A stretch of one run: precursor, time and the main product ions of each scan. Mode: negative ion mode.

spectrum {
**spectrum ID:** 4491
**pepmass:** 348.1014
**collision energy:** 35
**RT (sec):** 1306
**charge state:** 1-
m/z | RA [%]
207.051 | 100
304.056 | 83
}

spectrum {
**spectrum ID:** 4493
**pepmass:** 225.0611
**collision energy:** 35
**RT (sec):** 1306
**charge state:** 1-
m/z | RA [%]
179.020 | 100
206.957 | 22
}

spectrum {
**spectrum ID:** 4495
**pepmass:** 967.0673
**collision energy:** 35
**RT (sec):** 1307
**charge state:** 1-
m/z | RA [%]
301.121 | 11
461.918 | 5
493.003 | 4
601.453 | 6
625.967 | 6
638.211 | 7
751.387 | 7
804.419 | 11
823.352 | 8
828.778 | 4
863.750 | 8
876.894 | 6
887.019 | 6
904.335 | 18
919.073 | 10
920.771 | 13
934.794 | 53
948.855 | 100
}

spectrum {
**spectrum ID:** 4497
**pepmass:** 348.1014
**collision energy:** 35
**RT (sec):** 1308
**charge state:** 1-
m/z | RA [%]
207.064 | 100
304.117 | 82
}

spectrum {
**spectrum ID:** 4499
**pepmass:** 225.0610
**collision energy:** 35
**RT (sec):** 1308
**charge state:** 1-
m/z | RA [%]
179.097 | 100
207.002 | 23
}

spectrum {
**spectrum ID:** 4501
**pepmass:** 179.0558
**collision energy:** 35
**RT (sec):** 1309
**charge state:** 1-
m/z | RA [%]
87.051 | 16
89.063 | 68
100.956 | 8
112.991 | 14
117.049 | 5
118.968 | 34
130.937 | 14
135.018 | 22
143.073 | 59
149.062 | 17
159.076 | 8
160.992 | 100
}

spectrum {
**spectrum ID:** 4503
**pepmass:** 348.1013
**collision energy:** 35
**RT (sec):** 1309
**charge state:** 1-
m/z | RA [%]
207.026 | 100
304.050 | 84
}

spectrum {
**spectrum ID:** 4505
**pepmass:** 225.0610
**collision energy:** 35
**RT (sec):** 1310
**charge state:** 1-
m/z | RA [%]
179.030 | 100
207.050 | 23
}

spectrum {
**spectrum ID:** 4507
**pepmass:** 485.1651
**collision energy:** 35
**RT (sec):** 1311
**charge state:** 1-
m/z | RA [%]
161.068 | 8
263.094 | 7
323.014 | 100
}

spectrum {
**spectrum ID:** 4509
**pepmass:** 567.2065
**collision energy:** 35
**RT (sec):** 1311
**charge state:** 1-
m/z | RA [%]
329.118 | 97
341.133 | 100
358.338 | 19
358.992 | 46
520.017 | 7
520.805 | 39
}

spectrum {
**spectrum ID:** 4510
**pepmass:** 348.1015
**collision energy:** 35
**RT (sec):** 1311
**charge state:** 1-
m/z | RA [%]
207.075 | 100
304.010 | 89
}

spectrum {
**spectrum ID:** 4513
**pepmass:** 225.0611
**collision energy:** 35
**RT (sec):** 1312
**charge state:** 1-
m/z | RA [%]
178.985 | 100
207.050 | 19
}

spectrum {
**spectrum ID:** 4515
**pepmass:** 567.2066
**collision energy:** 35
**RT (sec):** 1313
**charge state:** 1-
m/z | RA [%]
329.169 | 94
341.095 | 100
358.198 | 12
358.816 | 48
519.847 | 7
520.630 | 29
}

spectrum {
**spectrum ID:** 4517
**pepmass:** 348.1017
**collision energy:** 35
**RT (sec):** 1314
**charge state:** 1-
m/z | RA [%]
207.008 | 100
304.112 | 79
}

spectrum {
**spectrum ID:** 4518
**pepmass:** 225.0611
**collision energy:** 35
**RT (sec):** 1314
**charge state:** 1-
m/z | RA [%]
178.996 | 100
206.979 | 19
}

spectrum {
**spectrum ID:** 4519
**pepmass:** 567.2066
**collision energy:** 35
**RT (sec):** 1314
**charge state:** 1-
m/z | RA [%]
329.162 | 49
330.167 | 100
341.149 | 33
342.155 | 98
348.110 | 6
358.424 | 22
359.067 | 32
359.943 | 55
521.061 | 12
521.715 | 48
}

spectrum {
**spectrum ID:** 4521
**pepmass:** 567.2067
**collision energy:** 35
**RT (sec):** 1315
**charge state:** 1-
m/z | RA [%]
329.113 | 92
341.142 | 100
358.159 | 21
358.871 | 42
519.914 | 7
520.644 | 25
}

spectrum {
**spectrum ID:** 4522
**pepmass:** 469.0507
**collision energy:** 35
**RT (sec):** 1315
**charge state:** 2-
m/z | RA [%]
168.992 | 28
317.065 | 8
383.995 | 6
393.196 | 100
617.042 | 10
768.968 | 81
770.042 | 26
}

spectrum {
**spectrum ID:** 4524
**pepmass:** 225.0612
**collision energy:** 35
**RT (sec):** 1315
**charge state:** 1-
m/z | RA [%]
179.028 | 100
207.068 | 19
}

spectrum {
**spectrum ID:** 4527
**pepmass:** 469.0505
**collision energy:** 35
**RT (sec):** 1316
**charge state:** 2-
m/z | RA [%]
168.988 | 27
317.123 | 9
384.164 | 7
393.229 | 100
617.054 | 13
768.936 | 78
770.043 | 22
}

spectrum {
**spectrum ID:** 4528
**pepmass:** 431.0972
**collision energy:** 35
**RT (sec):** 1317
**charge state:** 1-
m/z | RA [%]
311.088 | 100
341.145 | 6
}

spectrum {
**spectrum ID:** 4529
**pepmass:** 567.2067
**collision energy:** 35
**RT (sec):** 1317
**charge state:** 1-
m/z | RA [%]
329.181 | 92
341.098 | 100
358.105 | 9
358.916 | 52
519.767 | 5
520.582 | 36
}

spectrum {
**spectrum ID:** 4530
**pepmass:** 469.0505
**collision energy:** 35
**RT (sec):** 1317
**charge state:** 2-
m/z | RA [%]
169.001 | 26
317.189 | 10
384.066 | 5
393.224 | 100
617.038 | 11
768.963 | 73
769.988 | 24
771.048 | 6
}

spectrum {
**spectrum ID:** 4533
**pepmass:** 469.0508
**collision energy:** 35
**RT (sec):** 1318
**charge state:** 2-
m/z | RA [%]
168.999 | 31
317.053 | 9
384.203 | 7
393.195 | 100
617.048 | 11
768.965 | 83
769.948 | 23
}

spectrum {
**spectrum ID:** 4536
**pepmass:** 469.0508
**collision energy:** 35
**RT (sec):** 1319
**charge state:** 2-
m/z | RA [%]
169.009 | 30
317.214 | 10
384.169 | 7
393.208 | 100
617.061 | 10
768.987 | 77
769.971 | 27
771.030 | 5
}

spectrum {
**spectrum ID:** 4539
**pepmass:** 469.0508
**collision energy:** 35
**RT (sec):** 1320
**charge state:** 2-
m/z | RA [%]
169.012 | 37
317.182 | 13
384.211 | 8
393.101 | 100
393.713 | 23
617.103 | 15
618.121 | 4
768.953 | 99
770.036 | 32
}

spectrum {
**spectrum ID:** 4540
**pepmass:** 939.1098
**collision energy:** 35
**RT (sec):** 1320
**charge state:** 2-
m/z | RA [%]
617.035 | 7
768.915 | 100
786.973 | 9
}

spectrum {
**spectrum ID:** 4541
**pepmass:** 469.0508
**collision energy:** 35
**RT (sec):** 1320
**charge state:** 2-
m/z | RA [%]
169.001 | 29
317.263 | 9
384.094 | 4
393.230 | 100
394.154 | 4
617.051 | 11
768.934 | 78
769.990 | 26
771.088 | 5
}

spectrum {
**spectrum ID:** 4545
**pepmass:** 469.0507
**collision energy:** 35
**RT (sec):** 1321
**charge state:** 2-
m/z | RA [%]
169.032 | 29
317.165 | 10
384.192 | 8
393.183 | 100
616.997 | 10
768.972 | 84
769.936 | 23
}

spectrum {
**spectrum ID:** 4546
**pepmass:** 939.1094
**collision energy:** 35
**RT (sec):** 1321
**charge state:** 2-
m/z | RA [%]
617.035 | 7
768.924 | 100
786.931 | 9
}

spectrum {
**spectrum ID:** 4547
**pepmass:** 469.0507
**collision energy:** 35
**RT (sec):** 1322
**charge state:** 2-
m/z | RA [%]
168.966 | 29
317.107 | 7
384.208 | 7
393.229 | 100
617.058 | 9
768.930 | 74
769.956 | 24
771.042 | 6
}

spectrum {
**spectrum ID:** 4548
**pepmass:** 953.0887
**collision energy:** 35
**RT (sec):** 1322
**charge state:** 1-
m/z | RA [%]
916.865 | 13
934.793 | 100
}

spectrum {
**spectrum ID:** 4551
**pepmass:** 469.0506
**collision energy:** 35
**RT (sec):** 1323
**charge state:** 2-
m/z | RA [%]
169.013 | 29
317.191 | 11
384.040 | 6
393.152 | 100
617.028 | 12
768.938 | 80
769.947 | 25
}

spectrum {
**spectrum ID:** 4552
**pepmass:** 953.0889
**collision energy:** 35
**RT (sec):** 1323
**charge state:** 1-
m/z | RA [%]
908.988 | 4
916.873 | 13
934.777 | 100
}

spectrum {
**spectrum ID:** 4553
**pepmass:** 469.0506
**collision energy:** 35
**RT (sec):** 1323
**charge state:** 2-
m/z | RA [%]
168.954 | 28
317.207 | 8
384.200 | 7
393.209 | 100
616.947 | 10
768.977 | 78
770.037 | 25
771.086 | 5
}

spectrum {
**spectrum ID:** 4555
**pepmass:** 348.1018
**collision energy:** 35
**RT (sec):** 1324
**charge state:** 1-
m/z | RA [%]
207.064 | 100
304.025 | 91
}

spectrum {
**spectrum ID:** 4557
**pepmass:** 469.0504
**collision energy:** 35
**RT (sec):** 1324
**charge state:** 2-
m/z | RA [%]
169.014 | 27
317.267 | 11
384.019 | 5
393.169 | 100
459.320 | 5
617.003 | 10
768.925 | 79
769.957 | 23
}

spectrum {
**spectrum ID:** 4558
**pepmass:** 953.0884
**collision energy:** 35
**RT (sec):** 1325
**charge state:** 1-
m/z | RA [%]
916.822 | 14
934.819 | 100
}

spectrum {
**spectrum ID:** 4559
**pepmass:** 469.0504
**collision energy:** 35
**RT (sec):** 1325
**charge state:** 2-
m/z | RA [%]
169.032 | 28
317.148 | 9
384.013 | 5
393.204 | 100
617.034 | 10
768.962 | 76
769.935 | 23
770.954 | 5
}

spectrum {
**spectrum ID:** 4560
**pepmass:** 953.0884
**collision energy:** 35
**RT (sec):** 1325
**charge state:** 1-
m/z | RA [%]
917.943 | 13
935.778 | 100
}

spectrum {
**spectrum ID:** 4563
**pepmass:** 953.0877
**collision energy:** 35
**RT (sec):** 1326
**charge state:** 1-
m/z | RA [%]
916.907 | 15
934.815 | 100
}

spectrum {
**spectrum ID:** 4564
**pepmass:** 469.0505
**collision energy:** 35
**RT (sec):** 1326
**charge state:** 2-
m/z | RA [%]
169.001 | 26
317.160 | 8
384.100 | 7
393.191 | 100
459.472 | 7
616.907 | 11
768.935 | 76
770.061 | 24
}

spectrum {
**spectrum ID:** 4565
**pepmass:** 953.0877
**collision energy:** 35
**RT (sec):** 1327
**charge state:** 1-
m/z | RA [%]
916.979 | 6
917.938 | 16
935.051 | 56
935.864 | 100
}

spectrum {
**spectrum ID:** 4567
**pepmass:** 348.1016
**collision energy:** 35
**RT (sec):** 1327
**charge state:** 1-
m/z | RA [%]
207.030 | 100
304.093 | 78
}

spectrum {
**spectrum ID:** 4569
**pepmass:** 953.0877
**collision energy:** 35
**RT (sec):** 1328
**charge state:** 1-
m/z | RA [%]
916.875 | 14
934.790 | 100
}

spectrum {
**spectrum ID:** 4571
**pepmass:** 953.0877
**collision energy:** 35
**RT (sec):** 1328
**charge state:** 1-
m/z | RA [%]
917.228 | 6
917.925 | 13
934.963 | 35
935.822 | 100
}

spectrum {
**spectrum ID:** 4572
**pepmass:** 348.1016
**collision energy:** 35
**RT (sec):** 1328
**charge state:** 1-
m/z | RA [%]
207.020 | 100
304.090 | 83
}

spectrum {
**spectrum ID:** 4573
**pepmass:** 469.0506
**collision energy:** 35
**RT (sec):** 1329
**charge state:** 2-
m/z | RA [%]
168.996 | 30
317.245 | 10
384.144 | 7
393.178 | 100
459.512 | 7
616.999 | 11
768.926 | 85
769.965 | 22
}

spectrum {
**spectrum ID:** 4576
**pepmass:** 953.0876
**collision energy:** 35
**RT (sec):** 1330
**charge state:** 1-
m/z | RA [%]
916.888 | 14
934.771 | 100
}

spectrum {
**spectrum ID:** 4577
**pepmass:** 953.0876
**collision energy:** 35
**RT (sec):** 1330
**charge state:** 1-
m/z | RA [%]
917.772 | 20
935.240 | 49
935.883 | 100
}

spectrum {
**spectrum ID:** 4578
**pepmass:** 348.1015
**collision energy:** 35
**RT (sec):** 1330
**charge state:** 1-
m/z | RA [%]
207.028 | 100
304.028 | 91
}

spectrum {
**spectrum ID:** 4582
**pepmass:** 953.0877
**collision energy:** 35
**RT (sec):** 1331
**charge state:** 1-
m/z | RA [%]
916.891 | 15
934.829 | 100
}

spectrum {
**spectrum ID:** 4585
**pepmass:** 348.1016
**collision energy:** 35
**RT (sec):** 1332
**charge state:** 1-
m/z | RA [%]
207.070 | 100
304.089 | 88
}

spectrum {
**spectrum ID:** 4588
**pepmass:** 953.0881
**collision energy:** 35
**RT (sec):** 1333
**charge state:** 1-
m/z | RA [%]
916.839 | 14
934.803 | 100
}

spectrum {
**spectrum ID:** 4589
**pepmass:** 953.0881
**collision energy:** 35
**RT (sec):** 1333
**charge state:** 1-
m/z | RA [%]
917.959 | 14
935.194 | 27
935.858 | 100
}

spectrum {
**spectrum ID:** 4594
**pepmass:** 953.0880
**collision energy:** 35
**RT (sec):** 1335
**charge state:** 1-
m/z | RA [%]
916.895 | 15
934.801 | 100
}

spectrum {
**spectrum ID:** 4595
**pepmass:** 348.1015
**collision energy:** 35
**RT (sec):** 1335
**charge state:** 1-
m/z | RA [%]
207.049 | 100
304.001 | 81
}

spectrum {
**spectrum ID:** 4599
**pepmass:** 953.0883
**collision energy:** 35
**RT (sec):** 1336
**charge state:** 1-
m/z | RA [%]
916.920 | 14
934.737 | 100
}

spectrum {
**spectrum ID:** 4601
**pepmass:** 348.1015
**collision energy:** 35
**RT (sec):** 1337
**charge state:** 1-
m/z | RA [%]
207.088 | 100
304.043 | 83
}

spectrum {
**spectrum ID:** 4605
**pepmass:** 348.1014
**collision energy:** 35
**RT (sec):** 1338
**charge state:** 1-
m/z | RA [%]
207.069 | 100
304.082 | 88
}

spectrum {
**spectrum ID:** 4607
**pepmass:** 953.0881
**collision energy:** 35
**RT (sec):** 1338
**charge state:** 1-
m/z | RA [%]
916.893 | 14
934.792 | 100
}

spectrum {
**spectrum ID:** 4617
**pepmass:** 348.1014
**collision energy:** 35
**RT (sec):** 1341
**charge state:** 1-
m/z | RA [%]
207.084 | 100
304.013 | 76
}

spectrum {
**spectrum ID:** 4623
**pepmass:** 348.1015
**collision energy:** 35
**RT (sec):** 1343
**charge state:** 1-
m/z | RA [%]
207.050 | 100
304.063 | 87
}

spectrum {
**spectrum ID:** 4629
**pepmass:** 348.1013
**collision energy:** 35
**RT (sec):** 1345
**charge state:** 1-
m/z | RA [%]
207.071 | 100
304.029 | 85
}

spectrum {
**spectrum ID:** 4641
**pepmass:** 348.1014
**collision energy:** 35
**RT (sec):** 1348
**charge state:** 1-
m/z | RA [%]
207.146 | 100
304.102 | 85
}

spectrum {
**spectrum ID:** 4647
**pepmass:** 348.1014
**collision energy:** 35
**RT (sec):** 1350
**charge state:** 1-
m/z | RA [%]
207.069 | 100
304.103 | 90
}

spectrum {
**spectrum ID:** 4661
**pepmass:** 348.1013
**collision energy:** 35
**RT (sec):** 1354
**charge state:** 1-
m/z | RA [%]
207.044 | 100
304.091 | 82
}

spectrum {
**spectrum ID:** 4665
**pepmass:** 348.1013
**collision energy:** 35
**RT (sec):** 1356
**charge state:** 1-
m/z | RA [%]
207.001 | 100
304.047 | 81
}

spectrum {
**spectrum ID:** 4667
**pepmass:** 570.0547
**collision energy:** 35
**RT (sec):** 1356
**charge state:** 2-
m/z | RA [%]
474.984 | 22
483.049 | 46
488.938 | 33
497.039 | 29
502.008 | 5
510.982 | 100
519.956 | 4
532.961 | 8
555.953 | 13
560.995 | 11
964.727 | 10
}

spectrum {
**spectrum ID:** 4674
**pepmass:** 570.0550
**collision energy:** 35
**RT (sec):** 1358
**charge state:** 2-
m/z | RA [%]
475.046 | 17
482.994 | 44
489.026 | 29
496.992 | 27
502.124 | 5
510.890 | 100
533.062 | 8
555.973 | 11
560.982 | 11
964.909 | 10
}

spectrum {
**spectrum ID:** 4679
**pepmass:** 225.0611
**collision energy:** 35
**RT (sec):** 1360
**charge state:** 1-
m/z | RA [%]
178.992 | 100
207.066 | 35
}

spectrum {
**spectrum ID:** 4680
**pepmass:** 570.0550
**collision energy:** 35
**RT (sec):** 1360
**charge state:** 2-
m/z | RA [%]
347.801 | 4
475.111 | 16
483.023 | 42
489.086 | 30
497.003 | 26
510.930 | 100
533.024 | 7
555.951 | 11
560.965 | 15
964.887 | 9
}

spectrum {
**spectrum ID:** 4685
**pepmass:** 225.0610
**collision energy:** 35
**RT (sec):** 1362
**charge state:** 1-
m/z | RA [%]
178.979 | 100
207.037 | 30
}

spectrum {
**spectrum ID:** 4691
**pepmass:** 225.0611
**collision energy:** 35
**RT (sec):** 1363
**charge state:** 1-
m/z | RA [%]
178.952 | 100
207.098 | 23
}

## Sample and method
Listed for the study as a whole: Jatropha curcas, blank sample
Mass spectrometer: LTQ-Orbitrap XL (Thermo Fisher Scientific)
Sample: organism: Jatropha curcas; isolate: KDRI2022_SE15_JC0004; tissue: fruit
Title: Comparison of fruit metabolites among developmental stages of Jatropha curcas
